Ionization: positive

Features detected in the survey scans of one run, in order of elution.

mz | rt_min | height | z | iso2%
354.377 | 15.94 | 2.9e1 | - | -
525.518 | 15.94 | 2.4e1 | - | -
493.459 | 15.94 | 1.0e1 | - | -
645.604 | 15.95 | 2.9e1 | - | -
603.572 | 15.95 | 2.6e1 | - | -
537.537 | 15.95 | 2.2e1 | - | -
571.492 | 15.95 | 1.2e1 | - | -
567.566 | 15.96 | 4.2e1 | - | -
632.614 | 15.96 | 4.1e1 | - | -
690.680 | 15.96 | 3.1e1 | - | -
705.696 | 15.96 | 1.5e1 | - | -
615.553 | 15.96 | 2.0e1 | - | -
102.094 | 15.96 | 1.8e1 | - | -
523.499 | 15.96 | 1.7e1 | - | -
533.483 | 15.96 | 1.7e1 | - | -
616.577 | 15.97 | 3.6e1 | - | -
688.655 | 15.97 | 2.5e1 | - | -
494.467 | 15.97 | 2.1e1 | - | -
700.663 | 15.97 | 2.1e1 | - | -
110.021 | 15.97 | 1.8e1 | - | -
712.639 | 15.97 | 1.6e1 | - | -
740.693 | 15.97 | 1.2e1 | - | -
621.615 | 15.98 | 3.4e1 | - | -
534.495 | 15.98 | 2.8e1 | - | -
508.493 | 15.98 | 2.5e1 | - | -
413.268 | 15.98 | 1.7e1 | - | -
710.672 | 15.98 | 1.5e1 | - | -
504.457 | 15.98 | 1.4e1 | - | -
553.557 | 15.99 | 3.6e1 | - | -
546.505 | 15.99 | 2.4e1 | - | -
245.881 | 15.99 | 2.3e1 | - | -
731.648 | 15.99 | 9.9e0 | - | -
619.594 | 16.00 | 3.4e1 | - | -
644.602 | 16.00 | 3.4e1 | - | -
676.667 | 16.00 | 3.2e1 | - | -
540.543 | 16.00 | 3.1e1 | - | -
642.603 | 16.00 | 2.9e1 | - | -
763.432 | 16.00 | 7.1e0 | - | -
791.221 | 16.00 | 5.1e0 | - | -
581.595 | 16.01 | 3.4e1 | - | -
678.689 | 16.01 | 2.9e1 | - | -
672.640 | 16.01 | 2.7e1 | - | -
113.967 | 16.01 | 7.3e0 | - | -
602.559 | 16.02 | 4.2e1 | - | -
522.501 | 16.02 | 3.9e1 | - | -
583.609 | 16.02 | 2.5e1 | - | -
706.692 | 16.02 | 2.3e1 | - | -
656.612 | 16.02 | 2.3e1 | - | -
927.247 | 16.02 | 1.9e1 | - | -
250.184 | 16.02 | 1.4e1 | - | -
149.026 | 16.02 | 1.2e1 | - | -
517.442 | 16.02 | 8.1e0 | - | -
630.595 | 16.02 | 4.0e1 | - | -
586.540 | 16.02 | 2.1e1 | - | -
535.509 | 16.02 | 1.9e1 | - | -
273.172 | 16.02 | 1.8e1 | - | -
217.105 | 16.02 | 1.2e1 | - | -
498.507 | 16.03 | 2.7e1 | - | -
598.626 | 16.03 | 2.1e1 | - | -
589.542 | 16.04 | 3.1e1 | - | -
672.645 | 16.04 | 2.9e1 | - | -
637.637 | 16.04 | 2.7e1 | - | -
549.516 | 16.04 | 2.4e1 | - | -
691.682 | 16.04 | 1.8e1 | - | -
105.959 | 16.04 | 1.3e1 | - | -
171.154 | 16.04 | 1.0e1 | - | -
399.313 | 16.04 | 8.8e0 | - | -
595.604 | 16.05 | 3.9e1 | - | -
649.642 | 16.05 | 2.9e1 | - | -
600.548 | 16.05 | 2.6e1 | - | -
542.559 | 16.05 | 2.5e1 | - | -
669.643 | 16.05 | 1.4e1 | - | -
596.606 | 16.06 | 4.3e1 | - | -
660.641 | 16.06 | 4.1e1 | - | -
614.549 | 16.06 | 3.7e1 | - | -
591.560 | 16.06 | 3.5e1 | - | -
575.530 | 16.06 | 2.4e1 | - | -
662.666 | 16.07 | 4.3e1 | - | -
182.967 | 16.07 | 3.8e1 | - | -
397.292 | 16.07 | 1.3e1 | - | -
721.575 | 16.07 | 1.1e1 | - | -
588.553 | 16.07 | 4.3e1 | - | -
536.514 | 16.07 | 3.7e1 | - | -
621.605 | 16.07 | 3.1e1 | - | -
603.563 | 16.07 | 2.6e1 | - | -
113.019 | 16.07 | 2.4e1 | - | -
215.132 | 16.07 | 1.3e1 | - | -
928.233 | 16.07 | 1.1e1 | - | -
466.435 | 16.07 | 1.0e1 | - | -
646.628 | 16.08 | 4.1e1 | - | -
600.560 | 16.08 | 2.7e1 | - | -
573.509 | 16.08 | 2.3e1 | - | -
100.014 | 16.08 | 1.8e1 | - | -
533.495 | 16.08 | 1.3e1 | - | -
540.548 | 16.09 | 4.3e1 | - | -
610.626 | 16.09 | 4.1e1 | 1 | -
526.516 | 16.09 | 3.9e1 | - | -
593.569 | 16.09 | 3.7e1 | - | -
183.967 | 16.09 | 7.1e0 | - | -
638.650 | 16.10 | 4.1e1 | - | -
339.347 | 16.10 | 2.3e1 | - | -
559.522 | 16.10 | 1.4e1 | - | -
480.448 | 16.10 | 1.3e1 | - | -
165.996 | 16.10 | 7.1e0 | - | -
510.507 | 16.11 | 3.1e1 | - | -
644.610 | 16.11 | 2.6e1 | - | -
102.092 | 16.11 | 2.4e1 | - | -
663.649 | 16.11 | 2.3e1 | - | -
136.027 | 16.11 | 1.0e1 | - | -
437.344 | 16.11 | 5.1e0 | - | -
674.655 | 16.12 | 3.8e1 | - | -
561.517 | 16.12 | 2.7e1 | - | -
702.676 | 16.12 | 2.3e1 | - | -
696.679 | 16.12 | 1.3e1 | - | -
518.478 | 16.12 | 1.3e1 | - | -
143.964 | 16.13 | 4.1e1 | - | -
534.501 | 16.13 | 3.5e1 | - | -
649.629 | 16.13 | 2.8e1 | - | -
577.545 | 16.13 | 2.7e1 | - | -
678.702 | 16.13 | 2.7e1 | - | -
656.623 | 16.13 | 2.3e1 | - | -
492.455 | 16.13 | 1.3e1 | - | -
719.724 | 16.13 | 1.2e1 | - | -
671.610 | 16.13 | 2.6e1 | - | -
482.460 | 16.13 | 1.9e1 | - | -
495.461 | 16.13 | 1.2e1 | - | -
142.101 | 16.13 | 1.0e1 | - | -
454.427 | 16.13 | 9.1e0 | - | -
563.538 | 16.14 | 3.1e1 | - | -
677.663 | 16.14 | 2.7e1 | - | -
413.277 | 16.14 | 1.7e1 | - | -
215.127 | 16.14 | 1.1e1 | - | -
519.477 | 16.15 | 1.2e1 | - | -
593.579 | 16.16 | 4.3e1 | - | -
524.530 | 16.16 | 3.7e1 | - | -
223.993 | 16.16 | 2.4e1 | - | -
601.541 | 16.16 | 2.1e1 | - | -
391.297 | 16.16 | 1.7e1 | - | -
714.671 | 16.16 | 1.7e1 | - | -
284.300 | 16.16 | 1.1e1 | - | -
228.199 | 16.16 | 8.1e0 | - | -
456.459 | 16.16 | 7.1e0 | - | -
664.667 | 16.17 | 3.9e1 | - | -
510.511 | 16.17 | 3.6e1 | - | -
319.301 | 16.17 | 2.8e1 | - | -
690.689 | 16.17 | 2.5e1 | - | -
692.707 | 16.17 | 2.3e1 | - | -
524.516 | 16.18 | 4.2e1 | - | -
591.562 | 16.18 | 3.9e1 | - | -
111.524 | 16.18 | 2.7e1 | - | -
494.471 | 16.18 | 1.6e1 | - | -
562.531 | 16.18 | 4.2e1 | - | -
579.560 | 16.18 | 3.8e1 | - | -
621.602 | 16.18 | 3.6e1 | - | -
520.481 | 16.18 | 2.4e1 | - | -
136.024 | 16.18 | 1.3e1 | - | -
384.348 | 16.18 | 1.0e1 | - | -
534.510 | 16.19 | 3.5e1 | - | -
586.533 | 16.19 | 2.9e1 | - | -
645.615 | 16.19 | 2.4e1 | - | -
598.530 | 16.19 | 2.4e1 | - | -
660.640 | 16.20 | 4.1e1 | - | -
646.620 | 16.20 | 3.8e1 | - | -
141.963 | 16.20 | 3.7e1 | - | -
672.644 | 16.20 | 3.1e1 | - | -
546.505 | 16.20 | 2.9e1 | - | -
642.592 | 16.20 | 2.1e1 | - | -
502.438 | 16.20 | 1.1e1 | - | -
488.369 | 16.20 | 7.1e0 | - | -
702.689 | 16.21 | 2.4e1 | - | -
553.542 | 16.21 | 2.3e1 | - | -
539.534 | 16.21 | 2.3e1 | - | -
629.562 | 16.21 | 2.2e1 | - | -
705.675 | 16.21 | 2.0e1 | - | -
583.589 | 16.21 | 2.0e1 | - | -
497.486 | 16.21 | 1.4e1 | - | -
514.533 | 16.21 | 1.4e1 | - | -
607.587 | 16.22 | 4.3e1 | - | -
102.133 | 16.22 | 3.6e1 | - | -
649.630 | 16.22 | 2.4e1 | - | -
613.554 | 16.22 | 2.1e1 | - | -
112.519 | 16.22 | 1.2e1 | - | -
678.676 | 16.23 | 3.7e1 | - | -
633.603 | 16.23 | 3.4e1 | - | -
103.959 | 16.23 | 2.6e1 | - | -
569.591 | 16.23 | 2.6e1 | - | -
563.536 | 16.23 | 2.5e1 | - | -
760.777 | 16.23 | 1.4e1 | - | -
762.734 | 16.23 | 1.3e1 | - | -
115.966 | 16.23 | 8.1e0 | - | -
576.549 | 16.24 | 4.3e1 | - | -
651.659 | 16.24 | 3.2e1 | - | -
643.584 | 16.24 | 2.6e1 | - | -
715.211 | 16.24 | 1.5e1 | - | -
112.113 | 16.24 | 5.7e0 | - | -
600.546 | 16.24 | 2.5e1 | - | -
140.997 | 16.24 | 2.4e1 | - | -
537.505 | 16.24 | 2.3e1 | - | -
495.453 | 16.24 | 1.0e1 | - | -
536.514 | 16.25 | 3.7e1 | - | -
